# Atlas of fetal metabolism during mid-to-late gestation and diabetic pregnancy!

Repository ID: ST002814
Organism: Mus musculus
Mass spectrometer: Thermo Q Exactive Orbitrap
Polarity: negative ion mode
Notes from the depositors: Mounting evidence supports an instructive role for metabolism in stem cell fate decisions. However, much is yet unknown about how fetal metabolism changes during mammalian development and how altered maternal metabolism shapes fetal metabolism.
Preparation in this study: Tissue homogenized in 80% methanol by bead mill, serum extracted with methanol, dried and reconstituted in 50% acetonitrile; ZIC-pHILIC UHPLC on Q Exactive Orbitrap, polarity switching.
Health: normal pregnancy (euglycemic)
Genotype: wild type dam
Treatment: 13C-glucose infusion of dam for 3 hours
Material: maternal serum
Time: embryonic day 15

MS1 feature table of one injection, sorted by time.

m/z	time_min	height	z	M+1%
636.172	7.34	1.9e5	-	-
73.028	7.34	1.4e5	-	-
72.992	7.34	1.1e5	-	-
99.007	7.34	1.0e5	-	-
166.061	7.34	9.7e4	-	-
113.010	7.34	9.6e4	-	-
221.075	7.34	9.4e4	-	-
187.071	7.34	9.1e4	-	-
546.169	7.34	9.0e4	-	-
113.054	7.34	7.9e4	-	-
533.140	7.34	7.0e4	-	-
294.027	7.34	6.9e4	-	-
101.012	7.34	6.7e4	-	-
173.044	7.34	6.5e4	-	-
165.057	7.34	6.1e4	-	-
307.080	7.40	4.0e5	1	28
124.010	7.40	2.8e5	-	-
216.943	7.40	2.5e5	-	-
202.071	7.40	2.4e5	-	-
181.037	7.40	2.4e5	-	-
364.135	7.40	2.2e5	-	-
492.117	7.40	2.1e5	1	38
220.963	7.40	2.0e5	-	-
145.049	7.40	1.8e5	-	-
145.065	7.40	1.8e5	-	-
90.017	7.40	1.7e5	-	-
100.029	7.40	1.7e5	-	-
376.134	7.40	1.6e5	-	-
123.996	7.40	1.6e5	-	-
125.034	7.40	1.4e5	-	-
145.052	7.40	1.3e5	-	-
178.991	7.40	1.3e5	-	-
145.071	7.40	1.2e5	-	-
115.038	7.40	9.9e4	-	-
277.057	7.40	9.7e4	-	-
96.016	7.40	8.1e4	-	-
396.016	7.40	8.0e4	-	-
491.121	7.40	7.9e4	-	-
390.142	7.40	7.7e4	-	-
225.060	7.40	7.4e4	-	-
